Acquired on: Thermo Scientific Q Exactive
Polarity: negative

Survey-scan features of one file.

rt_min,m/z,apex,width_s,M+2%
2.59,284.159,5.6e5,5,-
2.60,263.628,1.7e6,8,-
2.60,281.140,1.5e6,13,-
2.60,191.108,1.2e6,9,-
2.60,363.204,1.1e6,9,-
2.60,441.176,8.1e5,13,-
2.60,402.222,8.1e5,8,-
2.60,529.302,7.5e5,7,-
2.60,483.259,6.1e5,2,-
2.60,291.109,5.1e5,3,-
2.60,471.260,1.6e6,12,-
2.60,353.161,1.3e6,14,-
2.60,323.151,1.2e6,12,-
2.60,429.177,1.2e6,13,-
2.60,413.197,1.1e6,6,-
2.60,477.235,9.5e5,14,-
2.60,85.029,8.3e5,10,-
2.60,436.182,5.7e5,2,-
2.61,163.077,1.5e6,8,-
2.61,145.087,1.4e6,10,-
2.61,455.193,1.0e6,10,-
2.61,223.098,7.0e5,9,-
2.61,533.298,6.8e5,7,-
2.61,383.136,6.6e5,7,-
2.61,545.261,6.5e5,8,-
2.61,87.045,5.7e5,7,-
2.61,559.313,5.5e5,2,-
2.61,415.162,1.1e6,14,-
2.61,529.266,1.0e6,14,-
2.61,461.276,9.4e5,8,-
2.61,137.097,6.7e5,7,-
2.61,447.188,6.6e5,6,-
2.61,121.066,6.3e5,8,-
2.61,543.281,6.1e5,11,-
2.62,425.183,8.0e5,14,-
2.62,347.135,7.9e5,12,-
2.62,337.130,7.2e5,4,-
2.62,237.077,7.1e5,9,-
2.62,193.087,6.1e5,9,-
2.62,237.113,5.5e5,5,-
2.62,345.228,1.6e6,8,-
2.62,399.166,1.6e6,14,-
2.62,491.251,1.5e6,7,-
2.62,473.275,1.5e6,9,-
2.62,443.193,1.5e6,12,-
2.62,229.181,1.5e6,6,-
2.62,333.229,1.5e6,5,-
2.62,403.270,1.4e6,7,-
2.62,434.212,1.3e6,5,-
2.62,373.046,8.4e5,5,-
2.62,209.082,7.4e5,8,-
2.62,265.108,7.2e5,9,-
2.62,351.146,7.0e5,10,-
2.63,125.061,1.5e6,9,-
2.63,487.255,1.4e6,12,-
2.63,487.219,9.8e5,13,-
2.63,357.119,7.1e5,14,-
2.63,404.238,5.8e5,3,-
2.63,445.199,1.3e6,3,-
2.63,167.071,1.2e6,9,-
2.63,300.154,7.3e5,9,-
2.63,260.122,5.5e5,7,-
2.63,203.056,5.3e5,5,-
2.64,281.103,1.4e6,10,-
2.64,435.224,1.4e6,7,-
2.64,401.255,1.2e6,13,-
2.64,149.061,9.0e5,7,-
2.64,388.207,8.6e5,7,-
2.64,131.071,7.6e5,7,-
2.64,230.112,6.4e5,7,-
2.64,405.250,5.2e5,5,-
2.64,416.238,1.0e6,7,-
2.64,125.097,7.3e5,8,-
2.64,109.066,7.3e5,7,-
2.64,194.906,5.9e5,2,-
2.64,397.151,5.0e5,2,-
2.65,185.046,1.6e6,7,-
2.65,151.076,1.3e6,7,-
2.65,489.270,1.3e6,7,-
2.65,135.045,1.1e6,7,-
2.65,419.193,1.1e6,11,-
2.65,197.118,1.0e6,10,-
2.65,309.135,1.0e6,11,-
2.65,333.193,9.5e5,6,-
2.65,503.251,9.5e5,14,-
2.65,183.103,8.8e5,9,-
2.65,235.098,8.3e5,5,-
2.65,545.297,8.2e5,10,-
2.65,173.082,7.4e5,6,-
2.65,211.061,6.2e5,7,-
2.65,267.160,5.7e5,2,-
2.65,282.252,5.3e5,8,-
2.65,499.219,4.5e5,3,-
2.65,111.045,1.6e6,9,-
2.65,201.113,1.5e6,9,-
2.65,129.092,1.4e6,6,-
2.65,233.103,1.4e6,9,-
2.65,331.213,1.3e6,7,-
2.65,373.224,1.2e6,12,-
2.65,195.066,1.2e6,6,-
2.65,153.056,1.1e6,11,-
2.65,477.271,1.0e6,8,-
2.65,361.224,9.4e5,9,-
2.65,209.118,8.6e5,7,-
2.65,383.280,7.8e5,7,-
2.65,402.186,5.4e5,5,-
2.66,447.224,1.7e6,8,-
2.66,491.359,1.3e6,4,-
2.66,478.226,7.6e5,5,-
2.66,290.133,5.9e5,4,-
2.66,304.149,5.8e5,5,-
2.66,347.208,1.6e6,7,-
2.66,183.066,1.5e6,8,-
2.66,215.165,1.4e6,6,-
2.66,391.162,9.6e5,5,-
2.66,101.024,8.7e5,13,-
2.66,411.204,6.8e5,6,-
2.66,288.117,4.7e5,3,-
2.67,349.151,1.2e6,4,-
2.67,461.250,9.5e5,4,-
2.67,181.087,8.8e5,7,-
2.67,401.146,8.0e5,7,-
2.67,123.082,7.3e5,6,-
2.67,97.030,6.5e5,7,-
2.67,405.287,6.1e5,4,-
2.67,332.180,4.8e5,2,-
2.67,228.096,4.7e5,3,-
2.68,199.061,1.3e6,8,-
2.68,479.375,1.3e6,4,-
2.68,885.550,1.1e6,5,-
2.68,417.251,1.1e6,6,-
2.68,141.092,1.1e6,5,-
2.68,389.147,1.0e6,5,-
2.68,158.061,8.6e5,7,-
2.68,258.143,7.2e5,6,-
2.68,113.025,7.2e5,7,-
2.68,246.107,5.7e5,4,-
2.68,171.066,1.3e6,6,-
2.68,389.220,1.1e6,3,-
2.68,203.093,9.5e5,6,-
2.68,245.140,9.0e5,8,-
2.68,378.141,7.6e5,3,-
2.68,141.056,7.4e5,9,-
2.68,241.039,6.8e5,2,-
2.68,228.132,5.6e5,2,-
2.68,314.242,4.8e5,3,-
2.68,475.292,4.3e5,2,-
2.68,505.266,4.2e5,2,-
2.69,377.182,1.3e6,9,-
2.69,115.077,1.3e6,6,-
2.69,187.061,1.2e6,13,-
2.69,274.138,6.0e5,4,-
2.69,320.099,5.1e5,2,-
2.69,109.030,5.0e5,2,-
2.69,139.040,1.0e6,7,-
2.69,330.164,8.6e5,8,-
2.69,857.519,7.9e5,3,-
2.69,95.050,7.6e5,7,-
2.69,334.115,6.0e5,3,-
2.69,348.175,5.6e5,4,-
2.69,187.134,5.1e5,2,-
2.70,143.071,1.7e6,15,-
2.70,217.072,1.6e6,4,-
2.70,195.103,1.3e6,8,-
2.70,137.061,1.2e6,9,-
2.70,247.119,1.1e6,5,-
2.70,127.077,1.0e6,6,-
2.70,299.027,8.9e5,2,-
2.70,433.245,7.9e5,7,-
2.70,151.040,7.4e5,6,-
2.70,275.150,6.5e5,6,-
2.70,217.108,6.2e5,8,-
2.70,305.125,6.2e5,6,-
2.70,291.145,6.0e5,4,-
2.70,391.199,5.9e5,3,-
2.70,372.212,4.8e5,2,-
2.70,177.092,4.8e5,2,-
2.70,146.025,7.3e5,3,-
2.70,155.108,6.9e5,6,-
2.70,135.895,6.0e5,7,-
2.71,261.098,1.4e6,6,-
2.71,261.135,1.2e6,6,-
2.71,410.201,9.9e5,5,-
2.71,317.197,7.5e5,9,-
2.71,391.117,5.5e5,3,-
2.71,291.065,5.3e5,4,-
2.71,349.107,1.5e6,3,-
2.71,451.212,1.5e6,3,-
2.71,407.148,1.5e6,4,-
2.71,289.085,1.3e6,2,-
2.71,259.155,1.0e6,6,-
2.71,377.137,1.0e6,3,-
2.71,425.159,9.1e5,4,-
2.71,305.117,9.1e5,2,-
2.71,465.226,9.0e5,2,-
2.71,333.112,8.8e5,3,-
2.71,263.069,8.0e5,2,-
2.71,319.177,7.3e5,6,-
2.71,375.121,5.8e5,3,-
2.71,339.103,5.4e5,3,-
2.71,439.211,5.4e5,2,-
2.71,409.182,5.3e5,2,-
2.71,449.159,5.2e5,3,-
2.71,303.101,5.0e5,2,-
2.71,397.260,4.1e5,4,-
2.72,291.101,1.4e6,3,-
2.72,395.184,1.2e6,3,-
2.72,347.127,9.9e5,2,-
2.72,339.122,9.6e5,3,-
2.72,339.158,7.5e5,3,-
2.72,381.169,7.3e5,3,-
2.72,319.096,7.2e5,3,-
2.72,423.143,7.0e5,3,-
2.72,323.163,6.6e5,2,-
2.72,283.096,5.6e5,3,-
2.72,395.166,5.4e5,2,-
2.72,383.148,4.8e5,3,-
2.72,337.179,4.6e5,2,-
2.72,626.347,1.6e6,3,-
2.72,578.347,1.5e6,3,-
2.72,323.127,1.5e6,3,-
2.72,293.117,1.3e6,3,-
2.72,379.153,1.3e6,4,-
2.72,251.070,1.3e6,3,-
2.72,277.085,1.2e6,3,-
2.72,305.080,1.2e6,3,-
2.72,281.116,1.2e6,2,-
2.72,465.190,1.1e6,3,-
2.72,391.153,1.0e6,3,-
2.72,467.206,1.0e6,3,-
2.72,395.148,1.0e6,4,-
2.72,297.092,9.8e5,3,-
2.72,363.158,9.7e5,3,-
2.72,351.158,9.5e5,3,-
2.72,437.159,9.3e5,3,-
2.72,449.195,8.9e5,3,-
2.72,297.111,8.9e5,3,-
2.72,439.284,8.8e5,3,-
2.72,479.206,8.8e5,3,-
2.72,265.085,8.6e5,3,-
2.72,397.164,8.5e5,3,-
2.72,453.227,7.7e5,2,-
2.72,405.168,7.2e5,2,-
2.72,337.216,7.0e5,4,-
2.72,437.195,6.9e5,3,-
2.72,409.200,6.5e5,2,-
2.72,405.133,6.2e5,3,-
2.72,242.177,5.9e5,3,-
2.72,421.199,5.9e5,2,-
2.72,355.250,5.8e5,6,-
2.72,419.148,5.5e5,3,-
2.72,453.191,5.5e5,3,-
2.72,337.123,5.4e5,3,-
2.72,580.363,5.2e5,3,-
2.72,325.106,5.0e5,3,-
2.72,311.108,5.0e5,3,-
2.72,389.137,4.5e5,1,-
2.72,377.102,3.9e5,2,-
2.72,235.075,3.7e5,3,-
2.73,237.054,1.6e6,3,-
2.73,423.180,1.5e6,4,-
2.73,379.117,1.4e6,4,-
2.73,427.170,1.4e6,3,-
2.73,367.153,1.2e6,3,-
2.73,411.180,1.2e6,3,-
2.73,421.165,1.2e6,4,-
2.73,353.119,1.1e6,3,-
2.73,341.138,1.1e6,3,-
2.73,159.066,1.1e6,9,-
2.73,355.153,9.8e5,3,-
2.73,381.133,9.6e5,4,-
2.73,367.117,9.1e5,3,-
2.73,295.132,8.9e5,3,-
2.73,335.091,8.1e5,4,-
2.73,451.175,7.9e5,3,-
2.73,281.080,7.8e5,4,-
2.73,481.222,7.6e5,3,-
2.73,237.090,7.6e5,2,-
2.73,435.180,7.5e5,3,-
2.73,325.143,7.4e5,3,-
2.73,281.097,7.2e5,2,-
2.73,353.174,6.8e5,2,-
2.73,309.075,6.5e5,3,-
2.73,335.164,6.1e5,3,-
2.73,571.290,5.9e5,3,-
2.73,377.173,5.8e5,3,-
2.73,509.253,5.6e5,2,-
2.73,311.091,5.5e5,3,-
2.73,463.175,5.5e5,3,-
2.73,321.075,5.5e5,4,-
2.73,347.091,5.4e5,2,-
2.73,483.201,5.4e5,2,-
2.73,439.175,5.4e5,3,-
2.73,397.200,5.4e5,2,-
2.73,239.051,5.2e5,2,-
2.73,381.114,5.2e5,2,-
2.73,463.210,5.1e5,2,-
2.73,620.338,5.1e5,3,-
2.73,408.188,4.8e5,2,-
2.73,351.105,4.8e5,2,-
2.73,265.049,4.8e5,3,-
2.73,449.175,4.7e5,3,-
2.73,425.196,4.6e5,3,-
2.73,477.190,4.4e5,2,-
2.73,523.233,4.1e5,2,-
2.73,481.185,4.0e5,3,-
2.73,279.065,8.6e5,4,-
2.73,469.222,5.6e5,4,-
2.73,325.088,5.5e5,4,-
2.73,425.177,4.8e5,3,-
2.74,323.091,1.6e6,5,-
2.74,476.279,8.0e5,4,-
2.74,632.302,3.9e5,4,-
2.74,595.290,3.8e5,2,-
2.74,253.085,3.5e5,4,-
2.74,533.303,1.2e6,6,-
2.74,273.171,8.3e5,6,-
2.74,478.295,5.7e5,4,-
2.74,528.309,5.0e5,4,-
2.74,933.534,3.1e5,3,-
2.74,508.341,3.1e5,3,-
2.74,127.017,3.0e5,27,-
2.75,257.176,1.4e6,5,-
2.75,816.533,9.7e5,41,-
2.75,453.282,7.3e5,4,-
2.75,524.300,6.9e5,5,-
2.75,792.533,4.1e5,40,-
2.75,526.296,3.7e5,4,-
2.76,840.533,7.6e5,33,-
2.76,166.835,4.2e5,7,-
2.76,534.306,2.4e5,4,-
2.76,106.923,9.5e5,42,-
2.76,164.840,9.0e5,7,-
2.76,818.531,4.2e5,39,-
2.76,302.982,3.5e5,26,-
2.76,216.981,3.4e5,4,-
2.76,195.043,2.7e5,5,-
2.76,195.030,2.3e5,7,-
2.77,162.843,1.1e6,7,-
2.77,384.484,4.2e5,27,-
2.77,127.944,6.1e5,29,-
2.77,110.917,3.5e5,28,-
2.77,146.967,3.4e5,41,-
2.77,498.991,3.0e5,4,-
2.78,409.987,9.7e5,28,-
2.78,489.491,5.0e5,25,-
2.78,410.985,4.5e5,19,-
2.78,74.940,1.1e6,43,-
2.78,460.993,8.0e5,43,-
2.78,199.970,7.6e5,43,-
2.78,319.241,6.2e5,27,-
2.78,382.487,5.9e5,28,-
2.78,91.967,5.5e5,32,-
2.78,408.988,4.9e5,29,-
2.78,435.490,3.6e5,27,-
2.78,159.030,3.1e5,28,-
2.78,339.211,2.7e5,19,-
2.78,492.487,2.2e5,27,-
2.78,168.832,2.1e5,6,-
2.78,542.494,2.1e5,24,-
2.78,405.993,1.9e5,27,-
2.79,329.483,1.6e6,42,-
2.79,354.986,1.4e6,43,-
2.79,463.988,5.2e5,34,-
2.79,381.488,4.0e5,27,-
2.79,99.926,3.5e5,5,-
2.79,276.480,3.2e5,25,-
2.79,385.482,2.1e5,26,-
2.79,321.238,2.1e5,23,-
2.79,328.485,1.2e6,42,-
2.79,108.920,1.0e6,29,-
2.79,461.991,5.3e5,29,-
2.79,94.991,2.2e5,21,-
2.80,250.977,1.1e6,43,-
2.80,246.983,1.1e6,43,-
2.80,299.986,9.2e5,43,-
2.80,411.984,5.1e5,29,-
2.80,436.488,3.9e5,26,-
2.80,275.481,3.4e5,21,-
2.80,332.479,3.1e5,28,-
2.80,514.994,2.0e5,26,-
2.81,303.980,1.5e6,44,-
2.81,291.210,3.8e5,28,-
2.81,499.657,2.6e5,15,-
2.82,327.486,6.7e5,27,-
2.82,353.988,4.6e5,28,-
2.82,437.486,3.8e5,23,-
2.82,277.479,1.9e5,21,-
2.82,356.983,1.5e6,43,-
2.82,462.990,1.3e6,43,-
2.82,305.977,6.2e5,30,-
2.82,517.990,3.9e5,42,-
2.82,488.493,3.7e5,28,-
2.82,543.493,2.1e5,23,-
2.83,515.993,5.0e5,29,-
2.83,466.984,3.6e5,29,-
2.83,383.485,5.5e5,26,-
2.83,623.997,2.9e5,21,-
2.84,438.485,2.5e5,24,-
2.84,208.935,4.8e5,28,-
